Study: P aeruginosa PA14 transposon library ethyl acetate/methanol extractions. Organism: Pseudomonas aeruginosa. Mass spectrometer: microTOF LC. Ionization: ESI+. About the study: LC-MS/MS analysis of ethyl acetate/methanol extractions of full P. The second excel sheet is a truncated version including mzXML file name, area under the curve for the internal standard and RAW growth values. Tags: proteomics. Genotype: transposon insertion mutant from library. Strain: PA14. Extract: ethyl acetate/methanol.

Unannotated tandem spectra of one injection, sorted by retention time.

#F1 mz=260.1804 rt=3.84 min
(130.0677 5%)
(146.0628 19%)
(147.0674 14%)
(158.0600 13%)
(159.0686 100%)
(160.0700 13%)
(162.0550 17%)
(172.0761 25%)
(173.0833 5%)
(174.0544 7%)
(175.0629 95%)
(176.0690 16%)
(184.0772 10%)
(185.0833 5%)
(186.0912 39%)
(188.0705 19%)
(189.0734 6%)
(198.0925 14%)
(199.0998 5%)
(200.1063 6%)
(242.1597 5%)
(258.1479 16%)

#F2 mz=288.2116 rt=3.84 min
(150.1385 5%)
(158.0613 4%)
(159.0673 66%)
(160.0730 8%)
(166.0000 4%)
(171.0722 5%)
(172.0769 22%)
(173.0827 9%)
(175.0717 7%)
(183.0679 8%)
(184.0779 26%)
(185.0827 13%)
(186.0885 5%)
(187.0969 5%)
(196.0665 5%)
(198.0921 15%)
(199.0947 5%)
(200.1123 5%)
(212.1092 5%)
(240.1283 5%)
(254.1754 5%)
(270.1853 100%)
(271.1946 35%)
(286.1746 32%)
(286.6850 5%)

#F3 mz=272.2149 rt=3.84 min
(109.1024 5%)
(158.0637 4%)
(159.0692 100%)
(160.0699 12%)
(168.0842 10%)
(172.0763 58%)
(173.0816 10%)
(175.0634 19%)
(178.0444 4%)
(184.0757 54%)
(185.0826 52%)
(186.0915 35%)
(188.0704 12%)
(198.0897 14%)
(199.1003 9%)
(222.9454 5%)
(238.2259 4%)
(270.1870 83%)

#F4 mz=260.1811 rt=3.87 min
(146.0617 7%)
(147.0689 17%)
(158.0626 13%)
(159.0698 46%)
(160.0741 4%)
(162.0548 10%)
(172.0782 13%)
(175.0637 100%)
(176.0700 19%)
(184.0773 7%)
(186.0903 18%)
(188.0756 7%)
(189.0791 5%)
(198.0921 11%)
(258.1619 5%)

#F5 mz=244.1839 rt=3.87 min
(130.0612 4%)
(146.0662 8%)
(147.0711 8%)
(158.0575 9%)
(159.0684 100%)
(160.0732 13%)
(168.0800 5%)
(172.0786 28%)
(173.0808 13%)
(175.0593 4%)
(184.0762 25%)
(185.0813 13%)
(186.0893 16%)
(242.1564 26%)

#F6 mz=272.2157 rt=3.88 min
(131.0809 6%)
(145.0557 6%)
(146.0585 10%)
(148.0449 6%)
(158.0585 14%)
(159.0706 100%)
(160.0673 9%)
(168.0807 25%)
(169.0771 8%)
(172.0775 64%)
(173.0850 13%)
(175.0638 6%)
(176.0497 5%)
(184.0768 71%)
(185.0835 48%)
(186.0938 30%)
(187.0894 5%)
(188.0726 9%)
(198.0961 14%)
(199.0946 8%)
(200.1092 6%)
(212.1072 5%)
(270.1002 4%)
(270.1877 89%)

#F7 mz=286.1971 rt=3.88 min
(145.0553 16%)
(147.0692 20%)
(159.0685 39%)
(160.0915 14%)
(162.0567 57%)
(171.0676 18%)
(172.0762 43%)
(173.0841 16%)
(174.0611 14%)
(175.0619 34%)
(178.0528 16%)
(183.0694 52%)
(184.0755 57%)
(185.0773 25%)
(186.0599 100%)
(188.0726 65%)
(196.0842 19%)
(198.0952 46%)
(199.0969 20%)
(200.0761 22%)
(212.0642 14%)
(214.0890 20%)
(216.1082 19%)
(237.7635 13%)
(257.1510 22%)
(268.1709 17%)
(270.1750 19%)
(284.2080 13%)

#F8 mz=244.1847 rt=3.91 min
(158.0630 4%)
(159.0700 100%)
(160.0735 12%)
(172.0774 32%)
(173.0810 10%)
(184.0769 18%)
(185.0818 9%)
(242.1568 14%)

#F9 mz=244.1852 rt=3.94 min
(159.0702 100%)
(160.0723 9%)
(172.0764 31%)
(173.0808 6%)

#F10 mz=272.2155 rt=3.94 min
(128.0703 5%)
(136.0382 5%)
(158.0581 12%)
(159.0683 99%)
(160.0720 6%)
(168.0854 5%)
(172.0769 66%)
(173.0845 8%)
(174.0615 6%)
(175.0646 14%)
(184.0767 65%)
(185.0837 51%)
(186.0849 14%)
(198.0936 23%)
(199.0993 4%)
(202.0798 4%)
(209.1015 4%)
(212.1170 6%)
(219.9485 4%)
(242.1577 5%)
(270.1867 100%)

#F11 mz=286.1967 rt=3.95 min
(105.0337 20%)
(132.0681 19%)
(145.0438 17%)
(146.0589 20%)
(158.0616 30%)
(159.0689 87%)
(160.0782 43%)
(162.0576 33%)
(163.0571 20%)
(172.0762 64%)
(173.0790 22%)
(175.0597 100%)
(177.0765 28%)
(182.0988 27%)
(183.0735 34%)
(184.0781 21%)
(185.0828 19%)
(186.0774 57%)
(188.0731 19%)
(189.0708 22%)
(198.0937 42%)
(202.0925 33%)
(223.1551 25%)
(224.1083 15%)
(226.1261 25%)
(240.1484 22%)
(241.1471 18%)
(284.1885 28%)

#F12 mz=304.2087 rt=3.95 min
(81.0749 13%)
(146.0643 13%)
(147.0727 9%)
(159.0694 36%)
(162.0633 9%)
(174.0699 9%)
(175.0665 9%)
(176.0727 11%)
(184.0775 9%)
(185.0782 8%)
(188.0643 9%)
(189.0796 7%)
(198.0980 11%)
(200.0945 10%)
(240.1484 14%)
(244.1056 9%)
(274.1450 6%)
(285.1658 7%)
(286.1808 100%)
(287.1845 53%)
(302.1816 7%)

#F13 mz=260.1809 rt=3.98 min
(130.0695 6%)
(146.0616 11%)
(147.0685 24%)
(158.0611 8%)
(159.0683 66%)
(160.0712 9%)
(162.0560 21%)
(172.0778 14%)
(173.0804 5%)
(175.0642 100%)
(176.0680 12%)
(186.0907 25%)
(188.0730 21%)
(189.0752 6%)

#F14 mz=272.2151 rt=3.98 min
(146.0587 5%)
(147.0638 5%)
(159.0690 100%)
(160.0740 7%)
(168.0845 7%)
(172.0760 33%)
(173.0850 7%)
(175.0619 5%)
(184.0764 49%)
(185.0793 26%)
(186.0870 12%)
(188.0698 5%)
(189.0794 4%)
(198.0972 6%)
(199.0993 6%)
(270.1862 52%)

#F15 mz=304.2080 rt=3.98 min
(96.0690 7%)
(103.0572 6%)
(128.1062 6%)
(130.0686 5%)
(146.0706 7%)
(147.0695 8%)
(158.0659 17%)
(159.0662 8%)
(174.0545 5%)
(175.0664 12%)
(176.0746 5%)
(183.0717 10%)
(185.1040 5%)
(186.0558 9%)
(188.0756 5%)
(199.0948 6%)
(201.0873 6%)
(286.1824 100%)
(287.1856 21%)
(288.1839 5%)

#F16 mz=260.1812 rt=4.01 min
(130.0675 4%)
(146.0612 15%)
(147.0682 19%)
(158.0603 17%)
(159.0693 98%)
(160.0720 10%)
(162.0554 25%)
(172.0773 23%)
(173.0819 5%)
(175.0644 100%)
(176.0696 14%)
(186.0915 43%)
(187.0945 4%)
(188.0716 21%)
(189.0784 5%)
(242.1548 4%)
(258.1791 5%)

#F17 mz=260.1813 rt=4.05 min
(130.0659 5%)
(144.0453 5%)
(146.0624 12%)
(147.0678 21%)
(158.0613 10%)
(159.0701 92%)
(160.0715 8%)
(162.0564 26%)
(172.0773 28%)
(173.0826 5%)
(175.0641 100%)
(176.0691 18%)
(186.0913 34%)
(187.0925 6%)
(188.0712 21%)
(189.0770 4%)
(200.1075 5%)
(258.1808 8%)

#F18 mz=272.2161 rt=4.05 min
(144.0397 5%)
(146.0617 6%)
(159.0691 100%)
(160.0697 16%)
(168.0799 11%)
(172.0784 36%)
(173.0834 8%)
(184.0767 69%)
(185.0821 30%)
(186.0920 30%)
(187.0928 7%)
(189.0705 4%)
(198.0935 8%)
(199.1023 5%)
(270.1855 72%)

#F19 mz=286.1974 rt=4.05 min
(82.0764 15%)
(98.1036 16%)
(120.0421 31%)
(130.0613 19%)
(145.0547 15%)
(146.0609 41%)
(147.0650 27%)
(158.0656 26%)
(159.0684 100%)
(162.0545 31%)
(168.0841 47%)
(172.0739 64%)
(173.0787 22%)
(174.0527 39%)
(175.0644 90%)
(184.0790 64%)
(185.0865 39%)
(186.0671 54%)
(187.0566 12%)
(188.0725 76%)
(196.0843 15%)
(198.0916 93%)
(200.0671 17%)
(210.1069 17%)
(212.1043 33%)
(244.1649 16%)
(269.1714 15%)
(284.1830 26%)

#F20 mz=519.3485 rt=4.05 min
(109.1024 6%)
(146.0586 6%)
(162.0573 6%)
(260.1644 100%)
(261.1729 20%)
(262.0083 5%)
(262.1792 4%)
(264.2208 5%)
(266.0059 4%)
(276.0474 5%)
(282.1701 6%)
(290.0688 4%)
(308.0371 11%)
(324.0352 5%)
(326.9906 6%)

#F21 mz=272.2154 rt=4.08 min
(146.0566 7%)
(158.0617 4%)
(159.0704 100%)
(160.0737 7%)
(162.0571 6%)
(168.0807 6%)
(172.0766 51%)
(173.0811 9%)
(175.0610 13%)
(184.0767 54%)
(185.0827 28%)
(186.0890 10%)
(188.0711 7%)
(198.0907 5%)
(270.1857 81%)

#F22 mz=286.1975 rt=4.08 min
(103.0637 10%)
(144.0858 10%)
(146.0622 39%)
(148.0606 11%)
(154.0689 12%)
(158.0618 11%)
(159.0692 100%)
(160.0757 11%)
(162.0665 13%)
(172.0754 57%)
(173.0789 12%)
(175.0671 54%)
(176.0676 36%)
(184.0748 80%)
(186.0588 49%)
(188.0654 16%)
(198.0874 72%)
(199.0983 20%)
(200.0846 20%)
(202.0901 14%)
(203.0898 10%)
(212.1107 14%)
(213.1113 19%)
(214.1010 14%)
(226.1355 30%)
(240.1403 21%)
(244.1652 15%)
(284.2041 26%)

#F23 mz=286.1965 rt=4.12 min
(83.0900 10%)
(146.0587 9%)
(147.0562 23%)
(156.0892 8%)
(158.0608 35%)
(159.0683 100%)
(160.0756 12%)
(162.0581 34%)
(170.0949 9%)
(172.0759 56%)
(173.0835 9%)
(174.0569 13%)
(175.0654 49%)
(176.0600 9%)
(183.0705 30%)
(184.0796 73%)
(185.0865 33%)
(186.0599 45%)
(188.0729 38%)
(198.0911 68%)
(199.0630 9%)
(200.0943 25%)
(201.0732 10%)
(202.0828 10%)
(241.1369 16%)
(262.2356 9%)
(268.1728 15%)
(284.1985 19%)

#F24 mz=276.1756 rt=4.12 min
(146.0600 10%)
(147.0646 5%)
(148.0683 5%)
(155.0752 5%)
(159.0707 35%)
(161.0609 6%)
(162.0574 7%)
(163.0651 4%)
(174.0562 9%)
(175.0645 73%)
(176.0695 6%)
(185.0693 5%)
(186.1026 12%)
(187.0952 4%)
(188.0712 16%)
(189.0735 10%)
(202.0903 9%)
(203.0898 7%)
(215.1257 6%)
(231.1179 7%)
(240.2173 7%)
(256.1711 5%)
(257.1207 5%)
(273.2111 6%)
(274.1816 100%)

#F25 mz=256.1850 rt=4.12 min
(120.0422 11%)
(146.0538 8%)
(147.0657 12%)
(158.0579 19%)
(159.0697 35%)
(170.0567 11%)
(172.0772 17%)
(173.0872 13%)
(174.0546 25%)
(175.0625 65%)
(176.0675 18%)
(184.0775 10%)
(185.0888 5%)
(186.0556 100%)
(188.0729 33%)
(197.0814 7%)
(198.0827 10%)
(200.0629 10%)
(201.0769 8%)
(202.0917 8%)
(203.1079 7%)
(240.1383 9%)
(240.9390 8%)

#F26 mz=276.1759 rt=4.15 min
(93.0631 5%)
(99.0403 6%)
(119.0805 5%)
(144.0781 5%)
(146.0619 8%)
(147.0721 8%)
(148.0684 5%)
(159.0723 20%)
(161.0806 5%)
(162.0571 7%)
(172.0825 15%)
(173.0824 5%)
(175.0641 59%)
(176.0663 9%)
(186.0916 6%)
(188.0719 17%)
(189.0775 11%)
(199.0949 5%)
(202.0865 10%)
(263.0827 5%)
(273.2015 18%)
(274.1827 100%)

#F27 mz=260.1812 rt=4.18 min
(146.0609 12%)
(147.0693 22%)
(175.0645 100%)
(176.0676 14%)
(188.0709 16%)
(189.0773 6%)

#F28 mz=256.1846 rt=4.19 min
(103.0443 5%)
(129.0624 9%)
(130.0791 7%)
(144.0859 6%)
(146.0665 21%)
(147.0709 18%)
(158.0580 8%)
(159.0682 100%)
(160.0757 16%)
(168.0844 14%)
(169.0824 6%)
(170.0568 5%)
(172.0761 45%)
(174.0530 15%)
(175.0651 84%)
(175.1732 5%)
(177.0536 6%)
(184.0758 40%)
(185.0828 42%)
(186.0562 70%)
(187.0517 12%)
(188.0715 11%)
(198.0935 5%)
(199.0950 6%)
(200.0765 6%)
(201.0694 5%)
(202.0910 6%)

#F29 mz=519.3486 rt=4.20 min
(258.1884 11%)
(259.1935 6%)
(260.1670 100%)
(261.1705 14%)

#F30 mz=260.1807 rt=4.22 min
(146.0614 14%)
(147.0680 19%)
(148.0743 4%)
(159.0683 8%)
(175.0643 100%)
(176.0677 11%)
(186.0563 5%)
(188.0710 16%)
(189.0760 6%)
(258.1835 16%)
